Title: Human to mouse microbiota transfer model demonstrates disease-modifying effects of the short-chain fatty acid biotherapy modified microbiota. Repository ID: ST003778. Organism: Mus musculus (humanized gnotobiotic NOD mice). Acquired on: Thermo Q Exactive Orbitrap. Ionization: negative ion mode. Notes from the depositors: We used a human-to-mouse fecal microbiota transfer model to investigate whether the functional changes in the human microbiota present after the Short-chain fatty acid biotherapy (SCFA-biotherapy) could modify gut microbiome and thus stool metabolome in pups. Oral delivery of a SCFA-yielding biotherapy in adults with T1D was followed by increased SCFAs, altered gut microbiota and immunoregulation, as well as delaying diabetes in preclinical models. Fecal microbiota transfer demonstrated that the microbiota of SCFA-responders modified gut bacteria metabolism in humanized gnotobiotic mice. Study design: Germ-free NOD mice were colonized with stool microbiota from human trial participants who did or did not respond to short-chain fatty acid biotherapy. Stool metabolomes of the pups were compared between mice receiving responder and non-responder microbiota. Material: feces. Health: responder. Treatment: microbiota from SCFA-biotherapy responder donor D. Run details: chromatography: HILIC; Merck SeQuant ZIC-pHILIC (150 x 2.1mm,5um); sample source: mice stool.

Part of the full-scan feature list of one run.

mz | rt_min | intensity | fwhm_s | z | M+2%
865.500 | 3.06 | 3.2e6 | 19 | 1 | 30
461.249 | 3.09 | 2.9e6 | 17 | 2 | -
493.335 | 3.11 | 6.0e6 | 15 | 1 | -
479.319 | 3.11 | 4.6e6 | 16 | 1 | 18
465.304 | 3.12 | 6.1e7 | 18 | 1 | 6
491.319 | 3.12 | 3.8e6 | 19 | 1 | -
639.495 | 3.12 | 3.4e6 | 15 | - | -
477.304 | 3.14 | 7.7e6 | 18 | 1 | -
475.288 | 3.17 | 3.2e6 | 17 | - | -
593.478 | 3.17 | 3.0e6 | 14 | - | -
507.313 | 3.19 | 7.2e6 | 16 | - | -
483.314 | 3.22 | 8.3e6 | 16 | - | -
429.373 | 3.22 | 3.2e6 | 11 | - | -
567.460 | 3.22 | 2.9e6 | 9 | 1 | -
365.342 | 3.23 | 4.3e6 | 13 | - | -
552.337 | 3.23 | 4.1e6 | 14 | - | -
481.298 | 3.25 | 1.1e7 | 28 | 1 | -
339.327 | 3.25 | 3.4e6 | 12 | - | -
509.328 | 3.26 | 3.4e6 | 16 | - | -
337.311 | 3.28 | 6.0e6 | 11 | - | -
311.296 | 3.29 | 6.6e6 | 39 | - | -
265.148 | 3.29 | 4.5e6 | 8 | - | -
187.097 | 3.29 | 4.3e6 | 33 | - | -
308.268 | 3.29 | 3.3e6 | 7 | - | -
329.249 | 3.31 | 9.5e7 | 39 | - | -
309.280 | 3.31 | 2.5e7 | 59 | - | -
493.294 | 3.31 | 1.8e7 | 38 | - | -
331.264 | 3.31 | 1.2e7 | 34 | - | -
327.233 | 3.32 | 2.0e8 | 39 | 1 | -
305.249 | 3.32 | 5.0e7 | 37 | - | -
509.288 | 3.32 | 7.4e6 | 33 | - | -
511.304 | 3.32 | 4.6e6 | 16 | - | -
480.240 | 3.32 | 3.1e6 | 7 | - | -
281.216 | 3.34 | 8.4e6 | 10 | - | -
507.273 | 3.34 | 4.0e6 | 11 | - | -
269.249 | 3.37 | 1.9e7 | 43 | 1 | -
306.252 | 3.37 | 1.2e7 | 31 | - | -
295.264 | 3.37 | 7.2e6 | 18 | - | -
310.283 | 3.37 | 6.4e6 | 39 | - | -
281.249 | 3.38 | 1.0e9 | 62 | 1 | -
283.265 | 3.38 | 1.3e8 | 52 | 1 | 3
330.252 | 3.38 | 2.4e7 | 40 | - | -
279.201 | 3.38 | 1.6e7 | 43 | - | -
307.264 | 3.38 | 1.1e7 | 46 | - | -
560.475 | 3.38 | 1.0e7 | 10 | - | -
309.222 | 3.38 | 1.0e7 | 22 | - | -
495.309 | 3.38 | 7.7e6 | 26 | - | -
483.273 | 3.38 | 6.6e6 | 23 | - | -
332.267 | 3.38 | 3.6e6 | 15 | - | -
301.217 | 3.40 | 5.0e7 | 31 | - | -
561.488 | 3.40 | 1.8e7 | 21 | 1 | -
485.178 | 3.40 | 1.2e7 | 24 | - | -
211.134 | 3.40 | 5.9e6 | 38 | - | -
279.283 | 3.41 | 6.3e6 | 9 | - | -
634.511 | 3.41 | 5.9e6 | 18 | - | -
311.168 | 3.41 | 3.8e6 | 10 | - | -
325.184 | 3.41 | 3.6e6 | 14 | - | -
254.221 | 3.43 | 1.7e7 | 25 | - | -
491.278 | 3.43 | 6.3e6 | 14 | - | -
327.253 | 3.43 | 5.6e6 | 15 | - | -
92.065 | 3.43 | 3.4e6 | 26 | - | -
345.243 | 3.43 | 3.1e6 | 13 | - | -
279.233 | 3.44 | 2.2e9 | 53 | 1 | -
255.233 | 3.44 | 7.2e8 | 58 | - | -
277.217 | 3.44 | 2.8e8 | 39 | 1 | -
303.233 | 3.44 | 8.3e7 | 40 | 1 | -
267.233 | 3.44 | 3.0e7 | 33 | - | -
559.473 | 3.44 | 1.7e7 | 19 | - | -
343.228 | 3.44 | 1.3e7 | 24 | - | -
633.508 | 3.46 | 9.3e6 | 27 | - | -
499.157 | 3.46 | 5.9e6 | 23 | - | -
300.262 | 3.47 | 8.8e6 | 26 | - | -
379.177 | 3.47 | 7.6e6 | 21 | - | -
467.276 | 3.47 | 6.0e6 | 36 | - | -
270.252 | 3.47 | 5.3e6 | 17 | - | -
329.106 | 3.47 | 4.8e6 | 9 | - | -
342.265 | 3.47 | 3.0e6 | 6 | - | -
392.153 | 3.49 | 3.3e7 | 19 | - | -
563.502 | 3.49 | 7.1e6 | 22 | - | -
279.614 | 3.49 | 6.4e6 | 15 | - | -
469.257 | 3.49 | 5.3e6 | 28 | - | -
494.296 | 3.49 | 5.2e6 | 34 | - | -
256.236 | 3.50 | 1.3e8 | 46 | 1 | -
253.217 | 3.50 | 9.0e7 | 34 | - | -
242.221 | 3.50 | 6.0e7 | 32 | 1 | -
302.221 | 3.50 | 1.2e7 | 27 | - | -
535.472 | 3.50 | 1.0e7 | 17 | - | -
279.274 | 3.50 | 9.7e6 | 24 | - | -
557.456 | 3.50 | 6.0e6 | 20 | - | -
265.217 | 3.50 | 5.7e6 | 29 | - | -
239.201 | 3.50 | 5.4e6 | 16 | - | -
521.456 | 3.50 | 5.3e6 | 9 | - | -
537.487 | 3.52 | 5.7e6 | 24 | - | -
375.255 | 3.52 | 3.7e6 | 17 | - | -
299.259 | 3.53 | 3.9e7 | 31 | - | -
295.228 | 3.53 | 3.4e7 | 28 | 1 | -
378.174 | 3.53 | 2.7e7 | 30 | - | -
293.212 | 3.53 | 2.0e7 | 26 | 1 | -
551.304 | 3.53 | 6.0e6 | 29 | - | -
397.188 | 3.53 | 4.1e6 | 19 | - | -
297.280 | 3.53 | 3.8e6 | 21 | - | -
241.217 | 3.55 | 3.4e8 | 35 | - | -
227.202 | 3.55 | 8.3e7 | 27 | 1 | -
378.138 | 3.55 | 1.9e7 | 17 | 1 | -
393.156 | 3.55 | 7.3e6 | 22 | - | -
268.236 | 3.55 | 5.8e6 | 26 | - | -
285.270 | 3.55 | 3.3e6 | 7 | - | -
302.599 | 3.56 | 5.7e6 | 24 | - | -
373.238 | 3.56 | 3.4e6 | 12 | - | -
396.185 | 3.58 | 1.8e7 | 18 | - | -
322.275 | 3.58 | 4.7e6 | 35 | - | -
609.506 | 3.58 | 3.3e6 | 12 | - | -
283.191 | 3.58 | 3.1e6 | 7 | - | -
297.243 | 3.59 | 5.9e7 | 28 | 1 | -
199.170 | 3.59 | 1.5e7 | 15 | - | -
353.270 | 3.59 | 7.0e6 | 77 | - | -
269.212 | 3.59 | 4.9e6 | 18 | - | -
162.023 | 3.61 | 8.8e6 | 23 | - | -
395.172 | 3.61 | 5.7e6 | 21 | - | -
275.202 | 3.61 | 5.3e6 | 23 | - | -
491.278 | 3.61 | 4.9e6 | 13 | - | -
501.173 | 3.62 | 9.6e6 | 22 | 1 | -
311.223 | 3.62 | 9.6e6 | 59 | - | -
635.523 | 3.62 | 8.3e6 | 22 | - | -
247.134 | 3.62 | 7.4e6 | 10 | - | -
382.169 | 3.62 | 6.9e6 | 11 | - | -
345.243 | 3.62 | 3.4e6 | 16 | - | -
271.228 | 3.64 | 1.7e7 | 25 | 1 | -
213.186 | 3.64 | 1.3e7 | 16 | - | -
322.117 | 3.64 | 1.0e7 | 24 | - | -
281.281 | 3.64 | 6.6e6 | 32 | - | -
281.190 | 3.64 | 3.1e6 | 9 | - | -
337.311 | 3.64 | 3.1e6 | 42 | - | -
279.283 | 3.65 | 8.9e6 | 19 | - | -
279.174 | 3.65 | 7.9e6 | 9 | - | -
281.299 | 3.65 | 4.7e6 | 15 | - | -
281.131 | 3.67 | 1.5e7 | 36 | 2 | -
226.112 | 3.68 | 5.3e6 | 11 | - | -
488.275 | 3.68 | 4.6e6 | 10 | - | -
313.238 | 3.71 | 4.9e7 | 23 | 1 | -
323.125 | 3.71 | 1.3e7 | 24 | 2 | -
380.153 | 3.71 | 1.3e7 | 23 | 1 | -
401.269 | 3.71 | 3.7e6 | 18 | - | -
320.730 | 3.71 | 3.4e6 | 32 | - | -
553.319 | 3.73 | 8.6e6 | 30 | - | -
211.088 | 3.73 | 3.0e6 | 12 | - | -
394.169 | 3.74 | 2.3e7 | 25 | - | -
255.133 | 3.74 | 6.7e6 | 17 | - | -
569.313 | 3.74 | 5.1e6 | 31 | - | -
312.229 | 3.74 | 3.7e6 | 15 | - | -
315.254 | 3.76 | 8.6e6 | 17 | - | -
320.228 | 3.76 | 7.6e6 | 14 | - | -
281.216 | 3.76 | 5.5e6 | 36 | - | -
171.139 | 3.76 | 3.9e6 | 14 | - | -
568.302 | 3.76 | 3.4e6 | 17 | - | -
259.136 | 3.76 | 3.4e6 | 7 | - | -
283.192 | 3.77 | 3.9e6 | 11 | - | -
634.513 | 3.77 | 3.3e6 | 19 | - | -
394.227 | 3.77 | 3.2e6 | 23 | - | -
279.191 | 3.79 | 6.6e6 | 20 | - | -
394.132 | 3.80 | 1.2e7 | 16 | 1 | -
309.207 | 3.80 | 5.8e6 | 28 | - | -
379.141 | 3.80 | 3.2e6 | 23 | - | -
373.239 | 3.80 | 2.9e6 | 5 | - | -
482.252 | 3.82 | 1.1e7 | 28 | - | -
359.189 | 3.86 | 5.8e6 | 34 | - | -
356.255 | 3.86 | 3.9e6 | 26 | - | -
285.270 | 3.86 | 3.0e6 | 47 | - | -
157.123 | 3.88 | 1.4e7 | 17 | - | -
531.300 | 3.88 | 1.0e7 | 31 | - | -
413.183 | 3.88 | 4.4e6 | 17 | - | -
305.176 | 3.88 | 4.2e6 | 16 | - | -
496.270 | 3.89 | 8.9e6 | 41 | - | -
179.091 | 3.89 | 7.9e6 | 37 | - | -
322.244 | 3.89 | 5.1e6 | 17 | - | -
554.319 | 3.89 | 4.4e6 | 46 | - | -
580.325 | 3.89 | 4.0e6 | 35 | - | -
293.176 | 3.91 | 3.5e6 | 21 | - | -
412.180 | 3.92 | 1.6e7 | 25 | - | -
498.289 | 3.92 | 1.5e7 | 42 | - | -
376.223 | 3.92 | 5.2e6 | 21 | - | -
283.145 | 3.92 | 4.1e6 | 15 | - | -
377.232 | 3.92 | 3.6e6 | 45 | - | -
269.176 | 3.92 | 3.5e6 | 29 | - | -
255.160 | 3.97 | 2.9e6 | 26 | - | -
433.332 | 3.98 | 3.7e6 | 47 | - | -
455.317 | 3.98 | 3.2e6 | 51 | - | -
292.197 | 3.98 | 3.1e6 | 14 | - | -
297.113 | 4.00 | 8.2e6 | 24 | - | -
247.163 | 4.00 | 4.5e6 | 32 | - | -
532.302 | 4.00 | 3.6e6 | 37 | - | -
287.223 | 4.01 | 5.0e6 | 21 | - | -
571.288 | 4.01 | 3.5e6 | 26 | - | -
283.141 | 4.03 | 6.0e6 | 10 | - | -
143.108 | 4.03 | 3.1e6 | 29 | - | -
485.327 | 4.08 | 1.2e7 | 54 | - | -
279.191 | 4.08 | 5.0e6 | 30 | - | -
476.277 | 4.08 | 4.7e6 | 43 | - | -
410.164 | 4.08 | 4.3e6 | 28 | - | -
478.294 | 4.08 | 2.9e6 | 38 | - | -
